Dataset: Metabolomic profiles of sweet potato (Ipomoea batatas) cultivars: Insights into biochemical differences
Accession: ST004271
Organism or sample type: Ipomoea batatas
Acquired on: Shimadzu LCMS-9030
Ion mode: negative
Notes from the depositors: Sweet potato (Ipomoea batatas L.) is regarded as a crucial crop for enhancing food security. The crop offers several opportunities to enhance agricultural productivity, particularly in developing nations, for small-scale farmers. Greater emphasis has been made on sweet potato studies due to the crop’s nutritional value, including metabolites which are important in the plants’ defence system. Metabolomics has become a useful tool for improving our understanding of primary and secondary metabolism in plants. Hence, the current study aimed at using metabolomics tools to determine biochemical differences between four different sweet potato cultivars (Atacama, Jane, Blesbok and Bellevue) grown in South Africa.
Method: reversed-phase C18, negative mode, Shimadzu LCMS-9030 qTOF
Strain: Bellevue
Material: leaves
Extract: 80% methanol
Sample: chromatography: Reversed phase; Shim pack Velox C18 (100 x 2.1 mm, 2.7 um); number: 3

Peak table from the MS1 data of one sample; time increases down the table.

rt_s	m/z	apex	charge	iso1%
250	537.268	1.2e3	-	-
250	967.618	3.8e3	1	63
250	604.213	2.5e3	-	-
250	725.339	1.5e3	-	-
250	420.197	1.4e3	-	-
250	481.173	1.2e3	-	-
250	578.286	1.0e3	-	-
251	621.147	2.6e3	-	-
251	945.597	1.9e3	1	58
251	725.348	1.8e3	-	-
251	309.102	1.3e3	-	-
251	749.348	1.1e3	-	-
251	537.200	1.1e3	-	-
251	621.289	1.0e3	-	-
251	637.288	2.9e3	-	-
251	605.222	1.6e3	-	-
251	537.261	1.4e3	-	-
251	791.491	1.1e3	-	-
251	589.237	1.1e3	-	-
251	419.229	2.4e3	-	-
251	596.307	2.2e3	2	42
251	453.218	1.6e3	-	-
251	477.105	1.6e3	-	-
251	581.217	1.4e3	-	-
251	536.253	1.1e3	-	-
251	493.210	1.6e3	-	-
251	591.247	1.4e3	-	-
251	799.286	1.2e3	-	-
251	395.113	1.1e3	-	-
251	677.271	9.3e2	-	-
251	462.244	3.2e3	-	-
251	314.984	2.1e3	-	-
251	563.105	1.9e3	-	-
251	905.182	1.3e3	1	57
252	665.288	3.9e3	-	-
252	793.369	1.3e3	-	-
252	621.245	1.1e3	-	-
252	622.151	9.5e2	-	-
252	291.126	1.9e3	-	-
252	557.193	1.3e3	-	-
252	727.356	9.4e2	-	-
252	423.167	3.1e3	-	-
252	740.495	1.2e3	-	-
252	455.185	1.0e3	-	-
252	711.397	1.0e3	-	-
252	724.685	9.5e2	-	-
252	655.226	1.2e3	-	-
252	775.473	1.2e3	-	-
252	389.255	1.0e3	-	-
252	515.219	9.8e2	-	-
253	899.266	1.3e3	-	-
253	520.175	1.1e3	-	-
253	595.208	9.0e2	-	-
253	659.239	2.0e3	1	40
253	617.226	2.2e3	1	51
253	650.312	2.0e3	-	-
253	275.114	1.8e3	-	-
253	601.226	1.5e3	-	-
253	454.228	1.3e3	-	-
253	525.233	9.6e2	-	-
253	597.268	1.1e3	-	-
253	725.206	9.2e2	-	-
253	507.223	9.0e2	-	-
253	455.226	3.1e3	1	26
253	515.232	1.6e3	-	-
253	751.284	1.5e3	-	-
253	319.167	1.5e3	-	-
253	523.219	1.1e3	-	-
253	581.265	1.1e3	-	-
253	531.226	1.0e3	-	-
253	486.244	9.6e2	-	-
253	567.210	9.6e2	-	-
254	595.279	3.3e3	1	35
254	467.214	3.0e3	-	-
254	734.307	2.7e3	1	47
254	619.277	2.2e3	-	-
254	667.296	1.8e3	-	-
254	573.239	1.4e3	-	-
254	441.214	1.4e3	-	-
254	733.291	1.4e3	-	-
254	578.274	1.3e3	-	-
254	664.271	2.5e3	-	-
254	515.252	2.1e3	-	-
254	417.250	2.0e3	1	23
254	607.299	2.0e3	1	35
254	502.239	1.7e3	-	-
254	611.179	1.2e3	-	-
254	675.266	1.1e3	-	-
254	563.308	9.4e2	-	-
254	603.303	2.4e3	1	47
254	711.289	1.8e3	-	-
254	621.305	1.5e3	-	-
254	437.147	1.1e3	-	-
254	506.420	9.8e2	-	-
254	599.209	9.6e2	-	-
254	575.252	3.8e3	-	-
254	569.225	2.0e3	-	-
254	559.184	1.9e3	-	-
254	511.256	1.6e3	1	40
254	593.226	1.3e3	-	-
254	421.208	1.2e3	-	-
254	335.117	1.1e3	-	-
255	661.254	3.7e3	1	44
255	577.274	3.2e3	-	-
255	485.240	2.9e3	-	-
255	513.203	2.5e3	1	32
255	457.245	2.2e3	1	35
255	648.295	2.1e3	-	-
255	443.229	1.8e3	-	-
255	496.194	1.0e3	-	-
255	506.396	9.9e2	-	-
255	561.291	9.7e2	-	-
255	424.169	1.1e3	-	-
255	605.318	1.0e3	-	-
255	451.211	1.7e3	-	-
255	591.211	1.3e3	-	-
255	557.262	1.2e3	-	-
255	693.182	1.0e3	-	-
255	531.115	1.0e3	-	-
255	827.336	9.2e2	-	-
255	409.145	2.6e3	-	-
255	576.254	1.4e3	-	-
255	533.204	9.4e2	-	-
255	581.226	9.3e2	-	-
255	533.241	1.6e3	-	-
255	291.091	1.3e3	-	-
255	753.299	1.2e3	-	-
255	969.184	9.4e2	-	-
256	953.183	1.3e3	-	-
256	935.264	1.6e3	1	43
256	515.217	1.0e3	-	-
256	469.169	3.9e3	-	-
256	507.211	1.0e3	-	-
256	919.200	2.9e3	1	42
256	942.187	1.8e3	1	68
256	895.142	1.1e3	-	-
256	827.022	1.0e3	-	-
257	410.614	1.9e3	-	-
257	897.194	1.2e3	-	-
257	907.201	1.0e3	-	-
257	408.932	1.3e3	-	-
257	411.189	1.3e3	-	-
257	727.249	1.2e3	-	-
257	314.992	9.4e2	-	-
257	941.183	3.4e3	-	-
257	515.224	1.6e3	-	-
257	811.028	1.3e3	-	-
257	410.910	1.3e3	-	-
257	300.024	1.3e3	-	-
257	299.057	1.2e3	-	-
257	895.271	1.1e3	-	-
257	653.120	3.7e3	1	40
257	409.551	3.3e3	-	-
257	409.850	3.2e3	-	-
257	411.721	1.2e3	-	-
257	411.403	1.2e3	-	-
257	411.492	1.1e3	-	-
258	410.400	2.5e3	-	-
258	330.001	2.0e3	-	-
258	563.182	1.3e3	-	-
258	411.354	1.2e3	2	58
258	409.871	3.0e3	-	-
258	410.115	2.2e3	-	-
258	986.201	1.9e3	1	49
258	844.041	1.8e3	1	29
258	410.938	1.5e3	2	57
258	345.014	1.1e3	-	-
258	411.467	9.5e2	-	-
258	409.376	3.2e3	-	-
258	409.570	3.2e3	-	-
258	565.197	2.8e3	1	39
258	410.472	2.6e3	-	-
258	410.526	2.2e3	-	-
258	410.854	1.4e3	-	-
258	987.300	9.4e2	-	-
258	455.168	3.3e3	1	25
258	409.615	3.1e3	3	117
258	585.211	1.6e3	-	-
258	411.330	1.5e3	-	-
258	743.225	1.4e3	-	-
258	410.834	1.4e3	-	-
258	411.257	1.4e3	-	-
258	410.636	1.2e3	-	-
258	412.137	1.1e3	-	-
258	597.080	1.1e3	-	-
258	411.616	1.1e3	-	-
258	627.271	9.0e2	-	-
259	410.447	2.4e3	3	67
259	410.559	2.2e3	-	-
259	329.990	2.1e3	-	-
259	411.784	1.1e3	-	-
259	411.689	1.1e3	2	73
259	272.028	9.4e2	-	-
259	410.161	3.7e3	-	-
259	763.121	2.7e3	-	-
259	409.393	2.0e3	-	-
259	298.956	1.9e3	-	-
259	410.716	1.6e3	-	-
259	433.045	1.1e3	-	-
259	412.166	1.0e3	-	-
